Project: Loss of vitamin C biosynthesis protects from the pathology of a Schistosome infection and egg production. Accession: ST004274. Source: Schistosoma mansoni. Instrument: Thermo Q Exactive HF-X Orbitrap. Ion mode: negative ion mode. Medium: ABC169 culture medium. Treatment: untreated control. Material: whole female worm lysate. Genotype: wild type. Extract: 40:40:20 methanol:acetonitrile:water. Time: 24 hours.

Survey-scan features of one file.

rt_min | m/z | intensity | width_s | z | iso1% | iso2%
5.83 | 164.012 | 8.4e5 | 8 | - | - | -
5.83 | 126.020 | 6.8e5 | 8 | - | - | -
5.83 | 316.071 | 5.9e5 | 7 | - | - | -
5.85 | 142.917 | 3.7e5 | 5 | - | - | -
5.85 | 294.993 | 1.5e5 | 5 | - | - | -
5.85 | 192.034 | 1.4e5 | 6 | - | - | -
5.87 | 293.014 | 2.1e6 | 7 | - | - | -
5.87 | 185.057 | 1.8e6 | 12 | 1 | 7 | -
5.87 | 256.094 | 1.0e6 | 16 | 1 | 13 | -
5.87 | 332.146 | 1.0e6 | 12 | - | - | -
5.87 | 242.078 | 8.1e5 | 8 | - | - | -
5.87 | 118.900 | 6.2e5 | 10 | - | - | -
5.87 | 175.072 | 6.1e5 | 18 | - | - | -
5.87 | 300.009 | 5.9e5 | 5 | - | - | -
5.87 | 302.007 | 5.7e5 | 5 | - | - | -
5.87 | 292.018 | 5.0e5 | 6 | - | - | -
5.87 | 340.997 | 4.5e5 | 3 | - | - | -
5.87 | 198.954 | 4.1e5 | 8 | - | - | -
5.87 | 136.892 | 3.7e5 | 32 | - | - | -
5.87 | 140.919 | 3.0e5 | 5 | - | - | -
5.87 | 315.120 | 2.5e5 | 8 | - | - | -
5.87 | 199.038 | 2.3e5 | 6 | - | - | -
5.87 | 173.057 | 2.3e5 | 7 | - | - | -
5.87 | 278.055 | 2.1e5 | 10 | - | - | -
5.87 | 219.098 | 2.0e5 | 9 | - | - | -
5.87 | 95.980 | 2.0e5 | 14 | - | - | -
5.87 | 328.082 | 1.4e5 | 9 | - | - | -
5.87 | 132.923 | 1.4e5 | 8 | - | - | -
5.87 | 203.067 | 1.3e5 | 10 | - | - | -
5.89 | 232.094 | 2.1e6 | 12 | - | - | -
5.89 | 243.062 | 1.5e6 | 9 | - | - | -
5.89 | 187.097 | 1.0e6 | 17 | - | - | -
5.89 | 227.104 | 8.1e5 | 11 | - | - | -
5.89 | 279.099 | 7.5e5 | 11 | - | - | -
5.89 | 135.945 | 6.5e5 | 26 | - | - | -
5.89 | 376.118 | 6.1e5 | 19 | - | - | -
5.89 | 438.134 | 5.7e5 | 12 | - | - | -
5.89 | 248.054 | 5.1e5 | 22 | - | - | -
5.89 | 339.000 | 4.9e5 | 7 | - | - | -
5.89 | 151.890 | 4.9e5 | 9 | - | - | -
